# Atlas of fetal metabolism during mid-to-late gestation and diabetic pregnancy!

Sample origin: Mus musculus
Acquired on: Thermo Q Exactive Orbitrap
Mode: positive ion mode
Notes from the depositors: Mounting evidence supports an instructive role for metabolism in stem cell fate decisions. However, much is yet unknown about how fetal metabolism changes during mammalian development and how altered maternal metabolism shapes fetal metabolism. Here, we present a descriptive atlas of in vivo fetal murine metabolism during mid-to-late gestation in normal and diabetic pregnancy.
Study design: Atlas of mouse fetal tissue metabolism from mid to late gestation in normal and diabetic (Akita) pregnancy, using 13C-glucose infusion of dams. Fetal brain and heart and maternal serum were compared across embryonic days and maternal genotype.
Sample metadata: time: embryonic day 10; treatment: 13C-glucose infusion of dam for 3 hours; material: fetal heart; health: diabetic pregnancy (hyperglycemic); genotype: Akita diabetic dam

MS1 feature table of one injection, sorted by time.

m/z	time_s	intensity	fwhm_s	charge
502.3166	425	9.3e4	19	-
504.3245	425	9.3e4	9	-
247.1403	425	8.9e4	22	-
141.0296	425	6.9e4	13	-
219.0977	425	6.9e4	29	-
120.0559	425	6.7e4	16	-
193.0822	425	6.7e4	19	-
225.0469	425	6.1e4	13	-
161.0923	425	5.4e4	19	-
299.3060	425	5.3e4	22	-
256.2639	425	5.2e4	22	-
208.1184	425	4.5e4	25	-
103.1235	425	4.3e4	19	-
346.1066	425	4.2e4	25	-
218.1025	425	3.8e4	35	-
294.1183	425	3.3e4	25	-
123.0557	425	3.0e4	45	-
250.0513	428	1.8e5	19	-
446.1592	428	1.8e5	22	1
258.1385	428	1.6e5	22	-
219.1342	428	1.2e5	19	-
315.1586	428	1.1e5	19	-
245.0747	428	1.1e5	13	-
314.1465	428	1.1e5	44	-
258.0877	428	9.8e4	25	-
104.1075	428	9.2e4	13	-
378.0809	428	8.8e4	22	-
270.1187	428	6.8e4	22	-
452.1792	428	5.7e4	19	-
445.1636	428	5.4e4	16	-
208.0696	428	4.8e4	16	-
98.9835	428	4.6e4	16	-
375.1991	428	4.6e4	13	-
71.0724	428	3.7e4	16	-
212.1090	428	3.6e4	45	-
259.1082	431	2.6e5	22	-
284.1065	431	2.4e5	25	-
296.0661	431	2.3e5	13	-
312.1395	431	2.1e5	28	-
343.1536	431	1.8e5	19	-
124.9993	431	1.7e5	22	-
469.1984	431	1.2e5	16	-
405.0690	431	9.9e4	16	-
262.1034	431	6.3e4	19	-
196.0607	431	5.7e4	38	-
86.0962	431	5.5e4	13	-
178.0589	431	5.2e4	13	-
335.0952	431	5.0e4	13	-
258.0034	434	2.1e5	16	-
184.0735	434	1.2e5	28	-
258.1325	434	1.1e5	16	-
132.1018	434	5.7e4	25	-
283.1100	434	5.7e4	19	-
205.1073	434	5.2e4	13	-
132.1071	434	4.8e4	19	-
273.1287	434	2.4e4	13	-
258.1527	437	2.5e5	28	-
258.0640	437	2.3e5	28	-
130.0503	437	1.7e5	10	-
258.1281	437	1.5e5	13	-
258.0837	437	1.5e5	25	-
245.0804	437	1.3e5	16	-
389.1796	437	1.1e5	19	-
86.0608	437	7.0e4	31	-
156.0829	437	6.5e4	22	-
328.1870	437	6.3e4	19	-
291.1186	437	5.2e4	28	-
71.0730	437	4.2e4	13	-
114.0554	437	4.0e4	25	-
115.0506	437	2.5e4	22	-
263.1463	441	2.2e5	19	-
523.0488	441	2.0e5	16	-
284.0801	441	1.8e5	19	-
132.1000	441	1.5e5	22	-
90.0462	441	1.4e5	25	-
90.0587	441	1.1e5	19	-
90.0328	441	1.1e5	25	-
156.0698	441	9.4e4	19	-
301.1430	441	8.1e4	25	-
405.2091	441	7.0e4	19	-
72.0559	441	6.6e4	19	-
90.0672	441	6.6e4	19	-
131.0819	441	6.1e4	25	-
406.1281	441	5.9e4	25	-
273.0184	441	5.9e4	16	-
90.0619	441	5.8e4	12	-
90.0500	441	5.2e4	25	-
290.1002	441	4.6e4	22	-
257.0802	441	3.8e4	16	-
715.1288	444	2.6e5	12	-
773.0781	444	2.3e5	31	1
230.0960	444	2.2e5	22	-
114.0666	444	2.1e5	25	-
90.0654	444	1.7e5	16	-
343.1646	444	1.6e5	22	-
147.0903	444	1.2e5	44	-
616.1764	444	9.0e4	32	1
468.1091	444	8.6e4	12	-
84.0447	444	8.2e4	16	-
718.1381	444	7.9e4	9	-
